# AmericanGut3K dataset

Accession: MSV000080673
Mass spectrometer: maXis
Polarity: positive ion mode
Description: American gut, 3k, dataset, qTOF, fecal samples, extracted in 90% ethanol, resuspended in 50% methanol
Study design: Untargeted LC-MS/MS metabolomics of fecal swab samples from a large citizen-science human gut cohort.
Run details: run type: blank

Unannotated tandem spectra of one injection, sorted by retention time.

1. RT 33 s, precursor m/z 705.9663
Ion m/z: 644.0115 86.0939 602.0237 645.9938 645.0287 644.9359 431.9201 361.1854 616.7217 582.0258 620.9768 84.0759 227.9650 84.9605 622.0422 677.9761 293.0025 643.9197 442.3000 182.9669 393.9773 425.7718
height: 100 20 19 16 13 10 10 9 9 9 9 8 8 8 8 8 7 7 7 6 6 6

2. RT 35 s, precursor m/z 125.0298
Ion m/z: 84.9585 102.9645 90.0146 91.1025
height: 100 11 8 5

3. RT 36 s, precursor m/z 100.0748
Ion m/z: 100.0753 97.9984
height: 100 5

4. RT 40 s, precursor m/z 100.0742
Ion m/z: 100.0734
height: 100

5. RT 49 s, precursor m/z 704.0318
Ion m/z: 644.0117 645.0111 602.0326 643.9501 84.9585 647.0267 463.3472 479.8446 299.0434 357.2221 86.0948 371.9655 439.2306 689.0386 80.9457 98.9598 607.5983 292.8508 361.0096 383.8450 691.8593 420.8867
height: 100 23 23 13 13 11 11 11 10 10 10 10 9 9 8 8 8 8 8 7 7 7

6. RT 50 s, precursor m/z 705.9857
Ion m/z: 644.0043 705.9754 645.0178 685.9818 86.0963 602.0204 367.9943 554.5558 622.0298 623.0516 643.8865 206.9750 647.0378 209.9452 431.5078 615.2935 617.9656 641.9987 648.6796 623.4762 478.9684 125.9882
height: 100 26 15 15 10 9 8 8 8 7 7 6 6 6 6 6 6 6 6 5 5 5

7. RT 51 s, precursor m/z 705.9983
Ion m/z: 644.0151 705.9935 602.0262 538.0371 516.6783 540.0023 261.7909 269.0814 318.8557 319.1953 359.2548 535.9391 83.0202 425.7596 433.1874 541.8176 555.9821 393.9637 616.7540 632.6930 167.9339 248.9096
height: 100 19 18 12 9 9 8 7 7 7 7 7 7 7 7 6 6 6 6 5 5 5

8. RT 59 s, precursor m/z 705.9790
Ion m/z: 644.0109 705.9896 645.0125 602.0313 311.9622 394.7902 354.0125 370.9517 478.7476 518.0140 86.0953 538.0227 271.9392 351.9860 685.9777 84.0564 312.7520 579.6916 582.0179 83.0577 561.9874 582.7550
height: 100 35 28 15 9 9 8 7 7 7 7 7 6 6 6 6 6 6 6 5 5 5

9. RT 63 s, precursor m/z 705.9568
Ion m/z: 644.0111 645.0170 486.7999 465.9476 472.7889 582.0046 163.0047 640.5204 603.0363 86.0933 296.9333 441.8044 84.9599 560.8174 633.8716 311.9419 347.8488 409.8658 437.9623 685.9743 368.8313 369.8879
height: 100 13 10 10 10 10 8 7 7 6 6 6 6 6 6 6 6 5 5 5 5 5

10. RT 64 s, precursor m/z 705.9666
Ion m/z: 644.0066 602.0296 333.9418 645.0117 405.1728 643.9283 582.0240 443.7815 86.0974 518.7854 285.1723 338.7851 603.0255 607.1276 84.0814 542.0208 83.0597 582.1597 624.9050 416.4898 247.9007 289.9407
height: 100 16 11 11 9 9 7 7 6 6 6 6 6 6 5 5 5 5 5 5 4 4

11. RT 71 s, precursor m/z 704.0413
Ion m/z: 644.0082 645.0117 559.7751 125.0327 685.9794 244.9326 517.9958 643.9488 401.3631 436.8395 702.0175 545.8175 586.4286 370.9838 480.7789 597.9550 618.9208 466.9300 582.0120 602.0263 350.9586 534.8185
height: 100 23 12 9 9 9 9 9 8 8 8 7 7 6 6 6 6 6 6 6 6 6

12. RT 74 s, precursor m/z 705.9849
Ion m/z: 644.0109 705.9750 645.0212 602.0278 552.4589 559.0094 637.9940 643.7402 644.9874 254.9305 309.9515 346.2967 557.6234 562.0297 361.7851 536.9433 592.8461 86.0962 590.7436 164.9225 273.1745 582.0020
height: 100 32 20 16 8 8 8 7 7 7 7 7 7 7 6 6 6 6 6 6 5 5

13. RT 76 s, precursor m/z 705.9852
Ion m/z: 644.0128 705.9759 645.0110 582.0211 86.0962 278.9591 646.0247 88.1100 393.2955 686.9803 234.9918 622.0146 602.0102 602.0468 380.8893 391.9757 624.5648 393.9800 623.0432 245.9424 423.8586 539.0024
height: 100 69 27 11 10 9 9 8 8 8 7 7 7 7 7 7 7 6 6 5 5 5

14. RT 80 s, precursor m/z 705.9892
Ion m/z: 644.0091 602.0172 685.9745 645.0034 86.0964 421.3458 201.9471 643.8502 405.9354 502.7866 582.0215 601.9373 641.8722 90.0923 540.0004 353.9576 511.9633 665.5339 336.9480 538.9633 622.0267
height: 100 18 14 13 12 10 9 8 8 8 7 7 7 6 6 6 6 6 6 6 5

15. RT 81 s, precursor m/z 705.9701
Ion m/z: 644.0117 645.0081 622.0300 602.0233 82.9463 390.9655 187.0197 543.0083 643.9492 86.0974 226.9131 318.8260 547.6633 510.7769 88.1083 179.0145 379.4250 540.0018 595.7254 658.6511 432.9113 577.9718
height: 100 16 7 6 6 6 5 5 5 4 4 4 4 4 4 4 4 4 4 3 3 3

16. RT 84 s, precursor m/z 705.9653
Ion m/z: 644.0150 645.0325 84.9580 602.0204 540.0263 326.9319 405.0211 644.9944 84.0779 560.8277 568.3809 584.4397 643.8337 577.9982 620.3286 351.9661 600.9373 361.0745 368.9531 497.8606 602.0684 685.9849
height: 100 15 12 11 7 7 6 6 6 6 6 6 5 5 5 5 5 4 4 4 4 4

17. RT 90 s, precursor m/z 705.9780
Ion m/z: 644.0076 705.9825 645.0104 602.0198 603.0203 644.9698 519.0187 232.8251 540.7686 518.8789 609.6216 251.9733 214.9377 390.7416 686.9732 360.9701 435.8386 506.4850 670.7923 527.9268 688.9656 657.8917
height: 100 41 18 15 11 10 9 9 8 8 8 7 6 6 6 6 6 6 6 6 6 5

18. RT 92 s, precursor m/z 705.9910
Ion m/z: 644.0074 602.0253 598.7916 685.9761 86.0959 499.9558 229.9257 84.9568 599.9774 622.0283 540.0173 649.1477 230.0797 282.9347 679.6997 197.0855 233.0083 391.9655 523.1049 371.9615 290.9294 510.7329
height: 100 23 16 13 11 10 10 10 9 9 8 8 8 8 8 7 7 7 7 7 6 6

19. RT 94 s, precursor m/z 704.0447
Ion m/z: 644.0095 602.0218 645.0137 685.9708 623.0266 227.9521 583.0170 643.8394 646.0054 212.9772 620.7843 448.7833 556.8434 690.0172 459.9046 507.7441 318.9950 572.8777 638.3199 357.2232 664.9561 604.8400
height: 100 9 9 6 6 5 5 5 4 4 4 4 4 4 4 4 4 4 4 3 3 3

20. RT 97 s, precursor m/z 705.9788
Ion m/z: 644.0106 705.9794 646.0103 86.0953 645.0338 555.4066 252.9208 383.9733 346.7718 624.9326 644.9919 328.7991 599.1003 313.0051 410.8583 452.5318 419.8955 264.9257 602.0193 439.9840 479.0069 532.9374
height: 100 38 14 10 8 7 7 6 6 6 6 5 5 5 5 5 4 4 4 4 4 4

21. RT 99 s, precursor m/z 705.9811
Ion m/z: 644.0087 705.9828 645.0079 86.0947 622.0062 540.0165 83.0597 645.4732 227.9272 544.4783 355.2074 471.5044 85.0105 435.9824 613.0950 582.0135 592.0433 598.9708 602.0275 212.9149 685.9752 314.8326
height: 100 17 17 14 9 5 5 4 4 4 4 4 3 3 3 3 3 3 3 3 3 3

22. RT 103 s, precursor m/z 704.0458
Ion m/z: 644.0087 644.9885 602.0276 555.9578 518.0110 453.9817 518.9578 86.1005 503.5560 686.8652 245.9308 514.8958 582.7139 622.0316 333.9575 204.9727 331.0063 603.8709 572.8818 603.0112 415.9809 685.9822
height: 100 13 10 7 6 5 5 5 5 5 4 4 4 4 4 3 3 3 3 3 3 3

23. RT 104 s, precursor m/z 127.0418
Ion m/z: 84.9596 127.0434 102.9704 84.0780 120.9770
height: 100 11 10 7 7

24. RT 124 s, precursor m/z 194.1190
Ion m/z: 194.1158 135.0446 169.9831 170.9785 107.0478 157.9526 89.0582 164.9839 171.9799 148.9867
height: 100 50 13 12 9 9 9 6 6 5

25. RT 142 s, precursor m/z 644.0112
Ion m/z: 644.0152 582.0187 641.0023 422.9402 641.2833 229.0383 271.8660 327.0215 340.2264 493.9771 309.9518 351.0264 476.8304 538.0070 623.0050 521.5038 567.0269 322.0044 412.8506 423.0542 497.9011 583.3268
height: 100 16 13 8 6 6 6 5 5 5 5 5 5 5 5 4 4 4 4 4 4 4

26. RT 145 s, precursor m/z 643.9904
Ion m/z: 641.0084 569.8491 453.9799 334.8609 623.0122 450.8094 536.8079 640.7328 349.9684 355.0922 563.8696 295.9476 542.0093 598.6268 622.0126 448.8698 624.5527 560.9783 601.9954 615.9675 628.9575 330.9455
height: 100 33 31 25 25 24 24 23 22 22 20 19 18 18 18 18 18 17 17 17 16 15

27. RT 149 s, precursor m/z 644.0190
Ion m/z: 641.0166 602.0292 271.1649 593.1617 446.0511 353.3128 187.9465 265.0415 162.0043 641.4938 267.9403 404.4365 267.9703 288.9309 313.2039 477.9790 550.4420 291.0122 164.9260 499.2123 588.0572 218.9235
height: 100 59 57 57 52 50 48 48 47 45 41 41 40 40 40 40 40 38 36 36 36 34

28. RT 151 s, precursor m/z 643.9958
Ion m/z: 641.0029 582.0210 642.0230 596.7523 434.8039 224.0094 584.8438 624.8733 562.0156 601.7960 621.4356 511.7419 556.0671 566.8869 589.6852 618.7112 241.9843 480.9920 577.6397 162.9661 355.2164 515.9933
height: 100 49 38 33 32 26 25 25 23 22 22 21 21 21 21 21 19 19 19 18 18 18

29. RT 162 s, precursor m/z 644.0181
Ion m/z: 644.0088 641.0094 532.3696 283.0215 287.8943 218.9632 480.1429 328.0042 454.8471 300.9163 308.9364 334.9006 274.9915 526.7798 602.0239 623.8408 474.8734 541.0167 622.0087 322.8935 498.9557 363.8514
height: 100 16 14 10 10 9 9 8 8 7 7 7 6 6 6 6 6 6 6 6 6 5

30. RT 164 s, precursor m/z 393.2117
Ion m/z: 393.2074 349.0037 213.9155 228.9818 360.0132 274.9058 120.0827 124.0070 209.9614 339.0002 350.7039 124.9463 343.2088 377.3178 98.9830 262.0070 134.9306 221.0169 299.0141 117.9326 245.1433 262.9470
height: 100 11 10 9 8 8 7 7 7 7 7 7 6 6 6 6 5 5 5 5 5 5

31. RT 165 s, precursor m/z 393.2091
Ion m/z: 393.2096 113.0492 285.0938 377.2953 374.2372 107.0834 358.2096 367.9359 375.9622 181.0790 349.3482 358.0084 372.0242 296.0681 370.3303 170.0016 355.9381 254.9653 310.1566 370.7928 287.9547 368.9154
height: 100 4 3 3 3 2 2 2 2 2 2 2 2 2 2 2 2 2 2 2 2 2

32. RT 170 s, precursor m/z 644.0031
Ion m/z: 644.0121 641.0095 641.5146 566.0126 567.3864 255.9546 466.0968 325.8502 602.0365 479.8916 402.8350 637.9957 115.0825 311.8539 546.7844 375.2560 403.2782 472.7585 642.0086 556.1167 581.9821 249.0634
height: 100 35 11 11 10 10 10 8 8 8 8 8 7 7 7 7 7 7 7 6 6 6

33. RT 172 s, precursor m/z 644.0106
Ion m/z: 644.0126 641.0028 193.9032 285.0139 419.2042 574.5844 482.8357 340.9517 479.9488 212.9132 449.1281 604.9359 521.9724 559.8554 446.9284 562.0006 619.0470 452.6936 494.9966 530.0847 247.9287 289.9776
height: 100 10 9 8 8 8 7 7 7 7 6 6 6 5 5 5 5 5 5 4 4 4

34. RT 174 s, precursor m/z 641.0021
Ion m/z: 519.8152 294.8811 566.4797 601.9887 387.0921 444.8416 424.3140 615.9244 250.0371 591.9359 578.9799 256.1302 278.9257 582.9778 245.0763 499.1974 562.0329 313.2049 553.8439 574.1398 198.9769 310.9859
height: 100 78 75 75 69 69 67 67 64 64 61 58 58 58 56 56 56 53 53 53 50 47

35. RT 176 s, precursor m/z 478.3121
Ion m/z: 459.2804 460.2735 89.0563 133.0847 476.3187 87.0444 177.1145 356.8625 173.0129 244.9997 373.0099 244.9404 322.9665 350.9699 178.1094 240.9724 331.0423 304.8990 354.1808 165.0247 356.9129 228.9762
height: 100 31 25 25 24 21 16 15 13 13 13 12 11 11 11 11 11 10 10 10 9 9

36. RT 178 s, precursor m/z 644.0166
Ion m/z: 644.0089 483.9935 602.0268 640.9877 233.9432 546.6436 188.0232 264.9699 289.9117 457.9828 591.1558 599.8721 642.0089 484.9300 559.0868 437.9652 84.0108 152.8859 364.9980 266.9391 427.2047 460.1249
height: 100 12 11 10 10 9 8 8 8 8 8 8 8 7 7 7 6 6 6 6 6 5

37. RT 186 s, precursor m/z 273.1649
Ion m/z: 273.1670 244.1961 262.0648 224.9017 264.0015 146.9888 129.0977 254.0427 239.1243 245.1728 241.1635
height: 100 11 11 11 10 10 9 9 8 8 5

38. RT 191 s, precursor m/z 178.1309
Ion m/z: 119.0494 165.0062 118.9204 136.9332 149.0197
height: 100 63 57 57 45

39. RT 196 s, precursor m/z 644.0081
Ion m/z: 644.0089 641.4954 608.8965 266.8994 339.1873 435.0192 514.9674 489.1508 522.6588 587.2714 406.0092 517.9109 433.9806 480.6682 641.9998 542.7339 640.8896 415.1664 622.0208 252.9601 375.9863 393.9551
height: 100 16 14 12 11 9 9 9 9 9 8 8 8 8 8 7 7 7 7 7 7 7

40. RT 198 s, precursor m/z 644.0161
Ion m/z: 644.0086 554.0292 602.0258 261.9312 277.0757 582.9552 430.0407 479.4115 640.9745 382.8987 642.0085 409.4793 581.2775 231.9164 279.0198 517.9831 583.0394 603.7269 642.3411 452.0580 637.9821 498.8556
height: 100 12 12 10 9 9 9 8 8 7 7 7 7 7 7 7 7 7 7 6 6 5

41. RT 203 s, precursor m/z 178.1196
Ion m/z: 178.1218 119.0499 91.0550 149.0085 120.0511 136.9274 126.9757 137.9622 155.0316 155.9725
height: 100 24 14 10 8 7 7 6 6 4

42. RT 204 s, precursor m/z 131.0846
Ion m/z: 131.0862 86.0964 115.0537 90.9788 122.0035 79.0162
height: 100 21 7 6 6 5

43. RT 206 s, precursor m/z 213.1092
Ion m/z: 213.1103 148.0032 183.1459 89.0589 84.9555 155.9744 125.9878 147.9402 179.9942 179.1103 171.0277 170.9541 196.9430
height: 100 11 9 9 8 7 7 7 7 7 5 5 5

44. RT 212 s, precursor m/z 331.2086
Ion m/z: 331.2085 329.1873 309.0294 86.0973 250.9560 243.0301 288.1227 111.9818 146.9373 290.7159 115.0348 291.1267 296.9816 227.9621 326.0077
height: 100 10 4 3 3 3 3 2 2 2 2 2 2 2 2

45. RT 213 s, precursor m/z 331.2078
Ion m/z: 331.2093 329.1906 307.2101 328.7173 179.0257 329.3292 247.0629 328.2294 135.0789 324.8965 252.9926 193.9155 309.0618
height: 100 16 7 7 5 5 4 4 4 4 4 3 3

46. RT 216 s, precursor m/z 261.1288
Ion m/z: 261.1314 224.0589 239.0777 193.7797 237.0936 242.0490 158.0477 200.0944 100.0861 231.9855 259.1070 240.0574 205.0874 135.0675 145.0293
height: 100 10 10 9 8 8 7 7 7 7 6 6 5 5 5

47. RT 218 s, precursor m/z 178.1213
Ion m/z: 178.1241 119.0494 149.0110 154.9481 157.0024 151.0493 122.0689 131.0043
height: 100 25 16 10 9 9 8 5

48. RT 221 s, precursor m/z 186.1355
Ion m/z: 163.1132 127.0905 181.1256 181.9496 145.0997 79.0200 163.9414 127.0605 167.9101 141.0000 168.1497 100.0737 85.0624 87.9459 114.9524 75.0203 143.0904 182.1063
height: 100 27 14 14 12 9 9 9 9 8 8 7 7 7 7 7 6 6

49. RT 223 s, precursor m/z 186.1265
Ion m/z: 163.1132 181.1233 127.0934 145.1039 182.1288 75.0252 181.9541 79.0212 126.9536 123.0663 144.9900 163.9385 164.1111 93.0352 143.9182 76.0239 135.9416 179.9533 105.9371 143.9919 85.0805
height: 100 30 22 13 12 11 9 8 7 7 7 7 6 6 5 4 4 4 4 4 4

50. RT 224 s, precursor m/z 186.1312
Ion m/z: 163.1139 181.1251 186.1317 127.0927 145.1019 83.0840 182.1270 169.9771 107.0540 140.1139 141.9587 142.9427 143.9617 143.9973 175.0288 164.1169 174.0773 140.9903 153.9603 164.9413 179.9808 163.9366
height: 100 39 32 30 23 11 11 9 9 7 7 6 6 5 5 5 5 5 5 5 5 4

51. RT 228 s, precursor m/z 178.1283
Ion m/z: 119.0511 133.0044 132.9624 120.0519 149.0120 118.9193 160.0746 135.9439
height: 100 49 47 39 39 35 35 33

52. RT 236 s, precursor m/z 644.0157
Ion m/z: 644.0093 485.9813 614.5594 316.7609 640.9919 370.0086 375.0071 430.9426 606.8591 447.5311 535.0336 619.9688 399.9785 406.9572 532.8478 578.9509 641.3519 558.9021 116.9174 459.9982 540.0098 602.0082
height: 100 6 6 6 6 6 5 5 5 5 5 5 4 4 4 4 4 4 4 4 4 4

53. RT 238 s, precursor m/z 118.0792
Ion m/z: 118.0861 117.0703 116.9704
height: 100 14 5

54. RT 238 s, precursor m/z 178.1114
Ion m/z: 119.0486 91.0505 116.0029 106.9937
height: 100 39 29 26

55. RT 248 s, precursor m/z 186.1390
Ion m/z: 163.1142 181.1233 127.0917 146.1064 95.0140 145.1026 75.0248 89.0385 109.0965 163.0021 93.0333 153.9565 147.0847 140.0311 164.1137 182.1274 183.1329 101.0432 101.0562 143.0817 84.9579
height: 100 18 11 9 9 9 8 7 5 5 5 4 4 3 3 3 3 3 3 3 2

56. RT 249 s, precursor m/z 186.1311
Ion m/z: 163.1145 145.1038 127.0910 181.1259 186.1310 75.0259 164.1117 134.0191 95.0198 181.9484 153.1426 94.0438 99.0613 163.1588 168.0865 161.0987 151.0760 183.1266 165.1107 89.0416 182.1280 77.0045
height: 100 19 16 15 14 12 7 5 4 4 4 3 3 3 3 3 3 3 3 2 2 2

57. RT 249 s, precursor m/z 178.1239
Ion m/z: 178.1223 119.0482 91.0529 120.0609 118.9196 159.0060
height: 100 32 23 11 8 6

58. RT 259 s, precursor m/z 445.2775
Ion m/z: 445.2759 368.1683 233.1726 210.7793 285.2665 152.0242 360.6669 400.9917 376.0305 204.9990 391.8507 425.1136 243.0529 404.9383 173.0628 175.1349 199.1196 291.2195 238.9072 356.9722 443.3124 295.1951
height: 100 13 12 12 11 11 11 11 10 10 10 9 8 8 8 8 8 8 7 7 7 6

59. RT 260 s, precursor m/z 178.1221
Ion m/z: 178.1247 91.0531 119.0494 97.9899 134.0972 166.9409 163.0599 128.9469 128.1526 172.9459 74.9294
height: 100 19 16 11 11 11 10 9 9 7 6

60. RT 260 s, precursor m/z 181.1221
Ion m/z: 181.1241 163.1155 124.0611 93.0649 97.9693 159.0754 145.0989 148.0869 155.9708 104.9847
height: 100 22 12 11 8 7 7 7 6 5

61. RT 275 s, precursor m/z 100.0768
Ion m/z: 100.0755 90.9455
height: 100 6

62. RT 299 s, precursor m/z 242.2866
Ion m/z: 242.2827 158.0796 113.0267 235.9739 209.0893 234.9902 131.0859 225.1858 233.1140 201.0714 158.9841
height: 100 17 11 10 8 8 7 7 6 6 5

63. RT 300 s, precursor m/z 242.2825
Ion m/z: 242.2813 207.0659 235.9987 173.0958 175.0364 85.1016 211.9374 207.9608 183.1371
height: 100 15 9 8 7 7 7 6 5
